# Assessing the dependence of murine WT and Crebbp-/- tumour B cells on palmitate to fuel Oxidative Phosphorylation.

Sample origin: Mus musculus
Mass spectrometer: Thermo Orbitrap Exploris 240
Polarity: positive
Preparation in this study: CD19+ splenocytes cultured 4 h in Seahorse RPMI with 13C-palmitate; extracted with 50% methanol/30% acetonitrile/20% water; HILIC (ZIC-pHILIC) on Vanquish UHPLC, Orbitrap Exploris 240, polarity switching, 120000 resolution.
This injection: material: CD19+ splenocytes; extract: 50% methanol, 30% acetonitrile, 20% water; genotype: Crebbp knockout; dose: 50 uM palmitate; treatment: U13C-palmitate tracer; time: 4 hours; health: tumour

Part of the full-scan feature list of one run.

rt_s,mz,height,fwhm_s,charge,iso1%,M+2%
77,854.570,9.7e5,14,1,46,-
77,297.083,7.5e5,10,-,-,-
77,89.955,7.4e5,13,-,-,-
77,755.579,7.1e5,7,-,-,-
77,88.290,5.7e5,7,-,-,-
77,89.731,4.5e5,16,-,-,-
77,406.139,3.2e5,7,-,-,-
77,90.956,3.0e5,13,-,-,-
77,88.401,3.0e5,16,-,-,-
77,92.734,3.0e5,18,-,-,-
77,852.665,2.9e5,7,-,-,-
77,189.642,2.6e5,12,-,-,-
77,84.947,2.4e5,10,-,-,-
77,91.403,1.9e5,6,-,-,-
77,795.575,6.2e5,16,-,-,-
77,684.204,5.6e5,11,-,-,-
77,558.422,4.5e5,10,-,-,-
77,783.637,3.8e5,18,-,-,-
77,445.120,3.6e5,6,-,-,-
77,226.995,3.1e5,4,-,-,-
77,662.572,2.5e5,9,-,-,-
77,81.619,2.4e5,7,-,-,-
77,91.627,2.2e5,9,-,-,-
78,203.081,6.9e5,24,-,-,-
78,816.591,6.3e5,12,-,-,-
78,572.437,5.9e5,8,-,-,-
78,859.605,5.4e5,16,-,-,-
78,87.175,5.3e5,16,-,-,-
78,778.539,4.9e5,16,-,-,-
78,719.542,4.6e5,14,-,-,-
78,820.585,3.7e5,17,-,-,-
78,690.505,3.6e5,17,-,-,-
78,366.322,3.6e5,11,-,-,-
78,702.544,3.5e5,16,-,-,-
78,88.066,3.3e5,16,-,-,-
78,630.567,3.0e5,14,-,-,-
78,863.636,2.9e5,16,-,-,-
78,660.490,2.8e5,16,-,-,-
78,84.285,2.8e5,7,-,-,-
79,754.539,1.1e6,15,1,46,-
